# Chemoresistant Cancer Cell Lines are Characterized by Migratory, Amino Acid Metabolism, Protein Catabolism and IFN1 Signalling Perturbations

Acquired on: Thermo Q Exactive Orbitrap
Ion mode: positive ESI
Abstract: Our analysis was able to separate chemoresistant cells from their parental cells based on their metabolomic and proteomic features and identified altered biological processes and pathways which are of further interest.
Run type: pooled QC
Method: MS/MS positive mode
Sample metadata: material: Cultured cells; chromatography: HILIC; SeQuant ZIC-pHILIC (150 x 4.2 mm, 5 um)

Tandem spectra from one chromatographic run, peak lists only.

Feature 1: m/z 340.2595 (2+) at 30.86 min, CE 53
Mz 100.1122; I 10000
Mz 182.1540; I 3218
Mz 210.1490; I 5654
Mz 213.1779; I 2783
Mz 227.1754; I 3555
Mz 276.7277; I 7666
Mz 277.2292; I 3049
Mz 340.2594; I 8213
Mz 343.3065; I 4785
Mz 452.3594; I 2717

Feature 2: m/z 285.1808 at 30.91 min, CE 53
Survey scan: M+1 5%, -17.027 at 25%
Mz 59.0607; I 7490
Mz 60.0809; I 9473
Mz 62.9292; I 8135
Mz 64.9271; I 5498
Mz 92.0570; I 6543
Mz 161.0958; I 10000
Mz 171.1126; I 6533
Mz 239.1387; I 9985
Mz 241.1533; I 8086
Mz 249.1837; I 7046

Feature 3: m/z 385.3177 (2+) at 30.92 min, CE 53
Mz 55.0544; I 4294
Mz 83.0855; I 2009
Mz 92.0599; I 2102
Mz 100.1122; I 6484
Mz 209.1656; I 3552
Mz 210.1492; I 5781
Mz 340.2588; I 5283
Mz 340.7610; I 2386
Mz 679.5110; I 10000
Mz 680.5135; I 3704

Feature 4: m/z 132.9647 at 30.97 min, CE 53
Mz 62.9292; I 10000
Mz 64.9274; I 6743
Mz 86.0965; I 2158
Mz 91.9383; I 255
Mz 103.9556; I 457
Mz 105.9538; I 352
Mz 109.9489; I 452
Mz 121.9663; I 3032
Mz 123.9644; I 2123
Mz 132.9649; I 603

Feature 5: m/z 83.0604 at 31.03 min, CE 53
Mz 56.0496; I 1470
Mz 73.3401; I 645
Mz 83.0605; I 10000

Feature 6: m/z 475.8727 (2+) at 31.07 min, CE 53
Mz 100.1123; I 4370
Mz 182.1540; I 1512
Mz 209.1649; I 1398
Mz 210.1486; I 2766
Mz 343.3065; I 1675
Mz 389.8114; I 1065
Mz 444.3385; I 1428
Mz 453.3437; I 10000
Mz 453.8456; I 5879
Mz 454.3456; I 1519

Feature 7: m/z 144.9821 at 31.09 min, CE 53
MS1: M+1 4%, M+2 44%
Mz 62.9292; I 8975
Mz 80.9394; I 178
Mz 103.9557; I 1263
Mz 121.9662; I 10000
Mz 122.9698; I 275
Mz 131.9619; I 120
Mz 144.9822; I 5518

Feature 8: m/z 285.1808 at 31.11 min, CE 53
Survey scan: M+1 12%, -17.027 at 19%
Mz 60.0808; I 6006
Mz 62.9291; I 4497
Mz 92.0572; I 6455
Mz 121.9663; I 4221
Mz 144.9825; I 5059
Mz 161.0955; I 9189
Mz 239.1385; I 7871
Mz 241.1540; I 9937
Mz 249.1849; I 10000
Mz 285.1786; I 5381

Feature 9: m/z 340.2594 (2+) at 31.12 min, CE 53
Mz 100.1122; I 10000
Mz 182.1541; I 3232
Mz 210.1490; I 5449
Mz 213.1780; I 2900
Mz 227.1753; I 3540
Mz 276.7278; I 8193
Mz 277.2293; I 3225
Mz 340.2593; I 8643
Mz 343.3065; I 4546
Mz 452.3594; I 2629

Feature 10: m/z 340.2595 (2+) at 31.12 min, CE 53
Mz 100.1123; I 10000
Mz 182.1541; I 3296
Mz 210.1489; I 5483
Mz 213.1779; I 2693
Mz 227.1756; I 3533
Mz 276.7278; I 7832
Mz 277.2296; I 2671
Mz 340.2594; I 8906
Mz 343.3065; I 4341
Mz 452.3596; I 2445

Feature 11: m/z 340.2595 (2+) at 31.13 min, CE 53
Mz 100.1122; I 10000
Mz 182.1540; I 3364
Mz 210.1490; I 5864
Mz 213.1781; I 2473
Mz 227.1754; I 3882
Mz 276.7277; I 7568
Mz 277.2294; I 3669
Mz 340.2594; I 8379
Mz 343.3065; I 4238
Mz 452.3595; I 2600

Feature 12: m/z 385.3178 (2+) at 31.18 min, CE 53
Mz 55.0544; I 2251
Mz 92.0580; I 1583
Mz 100.1122; I 4792
Mz 209.1647; I 3345
Mz 210.1487; I 5557
Mz 340.2595; I 7202
Mz 340.7626; I 2678
Mz 343.3062; I 1986
Mz 679.5113; I 10000
Mz 680.5152; I 4304

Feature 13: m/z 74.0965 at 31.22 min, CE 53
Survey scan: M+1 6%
Mz 74.0965; I 10000

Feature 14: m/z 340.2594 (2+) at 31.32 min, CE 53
Mz 100.1122; I 10000
Mz 182.1540; I 3259
Mz 209.1648; I 2313
Mz 210.1490; I 5537
Mz 213.1778; I 2147
Mz 227.1750; I 3105
Mz 276.7277; I 5903
Mz 277.2292; I 5093
Mz 340.2593; I 5532
Mz 343.3065; I 4429

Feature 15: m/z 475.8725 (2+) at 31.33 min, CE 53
Mz 92.0586; I 1279
Mz 100.1123; I 3789
Mz 182.1541; I 1368
Mz 209.1639; I 1271
Mz 210.1491; I 2874
Mz 343.3083; I 1262
Mz 444.3372; I 1702
Mz 453.3438; I 10000
Mz 453.8454; I 5732
Mz 454.3474; I 1450

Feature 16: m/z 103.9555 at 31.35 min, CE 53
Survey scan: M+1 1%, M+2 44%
Mz 58.0653; I 236
Mz 62.9292; I 10000
Mz 103.9560; I 269

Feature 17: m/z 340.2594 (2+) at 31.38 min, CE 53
Mz 100.1122; I 10000
Mz 182.1539; I 3247
Mz 210.1489; I 6416
Mz 213.1778; I 3000
Mz 227.1753; I 3687
Mz 276.7277; I 8579
Mz 277.2292; I 3384
Mz 340.2592; I 8774
Mz 343.3065; I 4788
Mz 452.3598; I 2761

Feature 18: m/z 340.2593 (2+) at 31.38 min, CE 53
Mz 100.1122; I 10000
Mz 182.1538; I 3093
Mz 209.1649; I 2522
Mz 210.1489; I 5371
Mz 213.1777; I 2561
Mz 227.1751; I 3494
Mz 276.7276; I 8345
Mz 277.2292; I 3037
Mz 340.2591; I 8330
Mz 343.3062; I 4968

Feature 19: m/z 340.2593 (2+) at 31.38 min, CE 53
Mz 100.1122; I 10000
Mz 182.1541; I 3186
Mz 210.1490; I 5908
Mz 213.1778; I 2673
Mz 227.1752; I 3674
Mz 276.7278; I 8184
Mz 277.2292; I 3948
Mz 340.2593; I 7549
Mz 343.3065; I 4666
Mz 452.3596; I 2739

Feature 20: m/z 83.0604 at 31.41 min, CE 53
Mz 50.9080; I 446
Mz 52.8649; I 515
Mz 56.0495; I 1826
Mz 59.2890; I 497
Mz 63.4436; I 545
Mz 72.7237; I 544
Mz 83.0605; I 10000

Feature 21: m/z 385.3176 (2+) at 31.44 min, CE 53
Mz 55.0545; I 3481
Mz 92.0575; I 1615
Mz 100.1123; I 4309
Mz 209.1648; I 2683
Mz 210.1490; I 4438
Mz 326.2799; I 1356
Mz 340.2595; I 7231
Mz 340.7612; I 2778
Mz 679.5101; I 10000
Mz 680.5154; I 4219

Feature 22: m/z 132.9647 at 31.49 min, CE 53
Mz 62.9292; I 10000
Mz 64.9274; I 6860
Mz 86.0965; I 2260
Mz 91.9382; I 266
Mz 103.9556; I 499
Mz 105.9539; I 370
Mz 109.9489; I 506
Mz 121.9663; I 2910
Mz 123.9644; I 2271
Mz 132.9648; I 693

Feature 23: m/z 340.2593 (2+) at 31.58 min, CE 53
Mz 100.1122; I 10000
Mz 182.1539; I 3613
Mz 209.1648; I 2330
Mz 210.1490; I 5991
Mz 213.1780; I 2285
Mz 227.1752; I 3208
Mz 276.7277; I 6265
Mz 277.2293; I 5151
Mz 340.2594; I 5342
Mz 343.3064; I 4446

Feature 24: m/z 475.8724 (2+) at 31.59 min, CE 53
Mz 100.1122; I 3540
Mz 182.1538; I 2059
Mz 209.1648; I 1269
Mz 210.1489; I 3285
Mz 343.3065; I 1248
Mz 444.3399; I 1739
Mz 453.3437; I 10000
Mz 453.8447; I 5125
Mz 454.3456; I 1677
Mz 569.4739; I 1023

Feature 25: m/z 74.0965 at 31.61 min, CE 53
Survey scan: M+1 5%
Mz 74.0965; I 10000

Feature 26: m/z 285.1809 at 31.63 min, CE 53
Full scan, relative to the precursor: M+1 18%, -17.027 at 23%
Mz 59.0607; I 5039
Mz 60.0809; I 7036
Mz 62.9293; I 7295
Mz 161.0958; I 7959
Mz 171.1129; I 4490
Mz 212.0936; I 4700
Mz 239.1387; I 5156
Mz 241.1530; I 7656
Mz 249.1844; I 10000
Mz 285.1808; I 5645

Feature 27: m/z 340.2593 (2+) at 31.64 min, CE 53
Mz 100.1122; I 10000
Mz 182.1540; I 3384
Mz 210.1489; I 5903
Mz 213.1779; I 2578
Mz 227.1753; I 3857
Mz 276.7277; I 8838
Mz 277.2290; I 3115
Mz 340.2593; I 9409
Mz 343.3065; I 4622
Mz 452.3593; I 2544

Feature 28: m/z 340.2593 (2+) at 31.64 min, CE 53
Mz 100.1122; I 10000
Mz 182.1541; I 3203
Mz 210.1488; I 5835
Mz 213.1779; I 2676
Mz 227.1752; I 3633
Mz 276.7277; I 8828
Mz 277.2291; I 2920
Mz 340.2594; I 9771
Mz 343.3065; I 5088
Mz 452.3593; I 2627

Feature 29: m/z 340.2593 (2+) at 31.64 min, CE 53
Mz 100.1122; I 10000
Mz 182.1539; I 2888
Mz 209.1647; I 2159
Mz 210.1490; I 4700
Mz 213.1780; I 2808
Mz 227.1753; I 3037
Mz 276.7278; I 7300
Mz 277.2293; I 2876
Mz 340.2594; I 7393
Mz 343.3066; I 4319

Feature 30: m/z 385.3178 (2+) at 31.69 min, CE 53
Mz 55.0546; I 3018
Mz 83.0855; I 1801
Mz 100.1122; I 6963
Mz 209.1649; I 3652
Mz 210.1492; I 4929
Mz 276.7281; I 1855
Mz 340.2590; I 6772
Mz 340.7593; I 3909
Mz 679.5112; I 10000
Mz 680.5158; I 4265
